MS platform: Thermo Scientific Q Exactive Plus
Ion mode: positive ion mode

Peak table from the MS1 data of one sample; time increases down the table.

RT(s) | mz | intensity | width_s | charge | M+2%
263 | 312.1653 | 9.1e5 | 7 | 1 | -
265 | 231.1705 | 1.8e6 | 6 | 1 | -
265 | 474.1730 | 4.9e5 | 4 | 1 | -
266 | 146.1177 | 7.5e5 | 5 | - | -
266 | 267.1705 | 6.8e5 | 3 | - | -
266 | 167.1180 | 4.7e5 | 4 | - | -
268 | 89.0598 | 1.8e6 | 10 | - | -
268 | 133.0860 | 6.3e5 | 6 | - | -
269 | 261.1311 | 9.5e5 | 5 | 1 | -
269 | 261.1445 | 8.6e5 | 4 | 1 | -
269 | 282.1912 | 5.9e5 | 6 | 1 | -
269 | 298.0969 | 5.5e5 | 5 | - | -
269 | 286.1397 | 5.4e5 | 5 | - | -
271 | 409.1868 | 3.4e6 | 4 | 1 | 3
271 | 146.0600 | 1.7e6 | 5 | 1 | -
271 | 159.0917 | 1.3e6 | 5 | 1 | -
271 | 118.0651 | 1.0e6 | 5 | 1 | -
271 | 130.0651 | 9.7e5 | 5 | - | -
271 | 132.0807 | 8.6e5 | 5 | - | -
271 | 144.0808 | 7.8e5 | 5 | 1 | -
271 | 227.0792 | 6.9e5 | 6 | 1 | -
271 | 206.0949 | 5.1e5 | 5 | - | -
272 | 88.0758 | 3.0e6 | 47 | - | -
273 | 275.1101 | 2.5e6 | 3 | 1 | -
273 | 235.1177 | 5.7e5 | 4 | - | -
273 | 148.1121 | 5.9e5 | 5 | 1 | -
274 | 166.1228 | 6.8e5 | 4 | 1 | -
274 | 116.0706 | 9.9e5 | 28 | 1 | -
276 | 281.0626 | 3.6e6 | 4 | 1 | 9
276 | 326.1204 | 5.0e5 | 4 | 1 | -
277 | 196.0970 | 6.8e5 | 5 | 1 | -
278 | 312.1654 | 2.3e6 | 5 | 1 | -
278 | 284.1342 | 1.4e6 | 5 | 1 | -
278 | 289.0895 | 7.7e5 | 4 | 1 | -
278 | 209.1385 | 3.9e6 | 8 | 1 | -
278 | 254.1964 | 2.5e6 | 7 | 1 | -
278 | 316.1968 | 1.2e6 | 11 | 1 | -
279 | 122.0965 | 6.1e5 | 5 | 1 | -
280 | 139.1231 | 5.8e5 | 4 | - | -
281 | 218.1391 | 7.4e5 | 3 | 1 | -
282 | 334.1762 | 6.9e5 | 12 | 1 | -
283 | 261.1448 | 1.1e6 | 5 | 1 | -
283 | 180.1021 | 5.1e5 | 4 | - | -
283 | 282.1549 | 5.1e5 | 7 | - | -
284 | 187.1442 | 6.4e5 | 6 | 1 | -
287 | 249.1235 | 2.1e6 | 5 | 1 | -
287 | 113.9639 | 9.8e5 | 5 | - | -
287 | 298.0415 | 4.8e5 | 4 | - | -
289 | 207.1493 | 3.1e6 | 4 | 1 | -
289 | 231.1705 | 1.0e6 | 5 | 1 | -
291 | 446.0435 | 5.6e5 | 6 | 1 | 7
292 | 268.1756 | 2.3e6 | 7 | 1 | -
292 | 223.1178 | 2.2e6 | 5 | 1 | -
292 | 240.1443 | 1.8e6 | 4 | 1 | -
292 | 195.1228 | 1.4e6 | 8 | 1 | -
292 | 234.1338 | 1.1e6 | 4 | 1 | -
293 | 190.0500 | 1.1e6 | 4 | 1 | -
295 | 201.1598 | 4.1e6 | 5 | 1 | -
297 | 279.1440 | 1.8e6 | 4 | 1 | -
298 | 432.1005 | 1.0e6 | 4 | 1 | 8
300 | 386.2282 | 1.1e6 | 4 | 1 | -
301 | 275.0914 | 1.8e6 | 4 | 1 | -
301 | 293.1020 | 1.7e6 | 4 | 1 | -
303 | 305.1570 | 1.1e6 | 4 | 1 | -
303 | 88.0758 | 3.1e6 | 23 | - | -
303 | 89.0598 | 1.6e6 | 18 | - | -
303 | 113.9639 | 1.0e6 | 13 | - | -
303 | 100.1121 | 4.8e5 | 535 | 1 | -
304 | 356.1915 | 9.7e5 | 8 | 1 | -
307 | 360.2228 | 1.3e6 | 8 | 1 | -
308 | 319.1365 | 1.0e6 | 3 | 1 | -
308 | 265.1548 | 6.9e5 | 4 | 1 | -
310 | 295.1289 | 7.3e5 | 4 | 1 | -
314 | 115.0947 | 3.3e6 | 52 | 1 | -
314 | 328.1603 | 2.5e6 | 3 | 1 | -
314 | 356.1916 | 1.8e6 | 4 | 1 | -
314 | 333.1157 | 5.8e5 | 4 | 1 | -
315 | 298.2226 | 2.8e6 | 6 | 1 | 1
315 | 270.1912 | 2.0e6 | 6 | 1 | -
317 | 113.9639 | 8.9e5 | 5 | - | -
317 | 241.5762 | 7.4e5 | 3 | 2 | -
317 | 174.1127 | 7.4e5 | 4 | 1 | -
318 | 245.1862 | 7.1e5 | 5 | 1 | -
320 | 208.0606 | 1.3e6 | 3 | 1 | -
320 | 234.1339 | 8.4e5 | 4 | 1 | -
321 | 312.1794 | 5.4e5 | 3 | 2 | -
322 | 569.2917 | 7.4e5 | 7 | 1 | 6
324 | 221.1651 | 2.5e6 | 4 | 1 | -
325 | 88.0758 | 2.9e6 | 12 | - | -
325 | 295.1655 | 7.2e5 | 4 | 1 | -
325 | 217.0975 | 5.8e5 | 4 | 1 | -
326 | 323.1702 | 1.0e6 | 5 | 1 | -
328 | 223.1542 | 7.6e5 | 12 | 1 | -
329 | 89.0598 | 1.2e6 | 20 | - | -
329 | 113.9639 | 9.7e5 | 14 | - | -
329 | 298.1499 | 9.6e5 | 5 | 1 | -
330 | 349.1832 | 1.4e6 | 3 | 1 | -
330 | 295.0783 | 4.7e5 | 4 | - | -
331 | 404.2491 | 1.2e6 | 8 | 1 | 3
333 | 312.2017 | 4.0e6 | 4 | 1 | 2
333 | 372.1865 | 1.8e6 | 7 | 1 | 3
333 | 408.2017 | 9.6e5 | 3 | 1 | -
334 | 88.0758 | 2.9e6 | 9 | - | -
334 | 263.1392 | 2.8e6 | 30 | - | -
334 | 267.1440 | 2.6e6 | 4 | 1 | -
334 | 239.1491 | 1.4e6 | 5 | 1 | -
334 | 113.9638 | 9.6e5 | 4 | - | -
336 | 245.1863 | 1.3e6 | 4 | 1 | -
336 | 363.1627 | 7.6e5 | 3 | 1 | -
336 | 180.0657 | 7.2e5 | 4 | 1 | -
336 | 474.2598 | 7.1e5 | 3 | 1 | -
336 | 105.0336 | 5.0e5 | 4 | - | -
337 | 207.0654 | 2.6e6 | 4 | 1 | -
337 | 326.1812 | 6.3e5 | 5 | - | -
339 | 265.1185 | 1.9e6 | 3 | 1 | -
339 | 225.1237 | 1.3e6 | 3 | - | -
341 | 360.2019 | 9.1e5 | 5 | 1 | -
342 | 231.1131 | 3.1e6 | 4 | 1 | -
343 | 372.1866 | 2.0e6 | 3 | 1 | -
343 | 400.2178 | 1.3e6 | 3 | - | -
343 | 195.1311 | 9.4e5 | 4 | 2 | -
343 | 318.1914 | 8.3e5 | 3 | 1 | -
344 | 297.1910 | 2.1e6 | 6 | 1 | -
344 | 342.2488 | 1.6e6 | 5 | 1 | -
346 | 275.0915 | 6.8e5 | 5 | 1 | -
349 | 241.2024 | 4.9e5 | 3 | - | -
350 | 367.1965 | 1.1e6 | 3 | 1 | -
350 | 347.1241 | 4.9e5 | 3 | - | -
351 | 193.1435 | 1.0e6 | 6 | 1 | -
351 | 202.1389 | 7.2e5 | 3 | 2 | -
351 | 238.2015 | 7.2e5 | 10 | 1 | -
352 | 393.2094 | 1.3e6 | 3 | 1 | -
352 | 448.2754 | 1.1e6 | 8 | 1 | 4
356 | 377.1457 | 3.6e6 | 3 | 1 | 3
356 | 324.0572 | 1.0e6 | 3 | 1 | 9
357 | 416.2127 | 1.9e6 | 12 | 1 | 3
358 | 89.0598 | 1.2e6 | 83 | - | -
358 | 303.1915 | 7.9e5 | 4 | 1 | -
359 | 430.2647 | 4.1e6 | 8 | 1 | -
359 | 385.2067 | 3.4e6 | 4 | 1 | 3
359 | 480.2611 | 1.1e6 | 4 | 2 | -
360 | 269.1748 | 1.3e6 | 4 | 1 | -
360 | 231.1131 | 1.1e6 | 4 | 1 | -
361 | 429.2055 | 2.9e6 | 4 | 1 | -
361 | 308.1858 | 2.2e6 | 4 | 1 | -
361 | 154.5966 | 1.4e6 | 4 | 2 | -
361 | 245.1862 | 1.2e6 | 4 | 1 | -
361 | 162.1126 | 8.4e5 | 5 | 1 | -
361 | 245.0957 | 5.7e5 | 3 | - | -
362 | 195.1311 | 9.8e5 | 3 | 2 | -
363 | 342.1760 | 1.4e6 | 9 | 1 | -
363 | 370.2072 | 6.5e5 | 9 | 1 | -
364 | 356.2280 | 2.9e6 | 4 | 1 | -
364 | 314.2174 | 1.1e6 | 4 | 1 | -
364 | 267.1804 | 1.0e6 | 11 | - | -
364 | 283.1753 | 6.3e5 | 5 | 1 | -
365 | 311.1702 | 2.7e6 | 4 | 1 | -
366 | 444.2439 | 1.2e6 | 3 | 1 | -
366 | 296.1705 | 5.3e5 | 4 | - | -
367 | 358.2435 | 4.2e6 | 5 | 1 | 2
367 | 341.2171 | 9.6e5 | 5 | 1 | -
367 | 386.2748 | 6.2e5 | 5 | 1 | -
368 | 298.1861 | 9.0e5 | 5 | 1 | -
370 | 492.3014 | 9.1e5 | 9 | 1 | 5
371 | 202.1388 | 8.3e5 | 3 | 2 | -
371 | 411.2224 | 8.1e5 | 4 | 1 | -
372 | 291.0863 | 2.7e6 | 4 | 1 | -
372 | 437.2355 | 1.4e6 | 3 | 1 | -
372 | 139.0389 | 4.7e5 | 4 | - | -
372 | 302.1500 | 1.9e6 | 8 | 1 | -
372 | 414.0485 | 1.4e6 | 4 | 1 | 91
372 | 419.0037 | 9.2e5 | 4 | 1 | 103
372 | 279.1704 | 4.9e5 | 4 | 1 | -
374 | 194.0813 | 6.1e5 | 4 | 1 | -
377 | 88.0758 | 2.9e6 | 23 | - | -
378 | 460.2387 | 2.0e6 | 12 | 1 | 4
378 | 488.2700 | 7.6e5 | 8 | 1 | -
379 | 474.2907 | 4.3e6 | 3 | 1 | -
379 | 429.2330 | 2.9e6 | 3 | 1 | 3
379 | 323.1602 | 6.3e5 | 5 | 1 | -
379 | 347.1237 | 5.2e5 | 3 | 1 | -
381 | 391.2704 | 7.2e5 | 4 | 1 | -
382 | 88.0758 | 2.9e6 | 16 | - | -
382 | 303.1704 | 1.9e6 | 4 | 1 | -
382 | 268.1392 | 9.3e5 | 4 | 1 | -
383 | 192.0656 | 1.3e6 | 4 | 1 | -
383 | 146.0601 | 9.0e5 | 4 | 1 | -
384 | 232.1546 | 4.8e5 | 4 | - | -
386 | 402.2699 | 2.8e6 | 5 | 1 | 3
386 | 191.0704 | 7.4e5 | 4 | 1 | -
386 | 536.3277 | 6.9e5 | 10 | 1 | -
386 | 385.2433 | 5.2e5 | 5 | 1 | -
388 | 358.2437 | 1.1e6 | 4 | 1 | -
389 | 386.2021 | 1.6e6 | 14 | - | -
389 | 481.2619 | 9.5e5 | 4 | 1 | -
389 | 455.2487 | 6.5e5 | 4 | 1 | -
389 | 355.1964 | 3.1e6 | 4 | 1 | 2
389 | 113.9638 | 1.0e6 | 56 | - | -
389 | 328.2331 | 9.2e5 | 11 | 1 | -
389 | 312.2018 | 8.0e5 | 4 | 1 | -
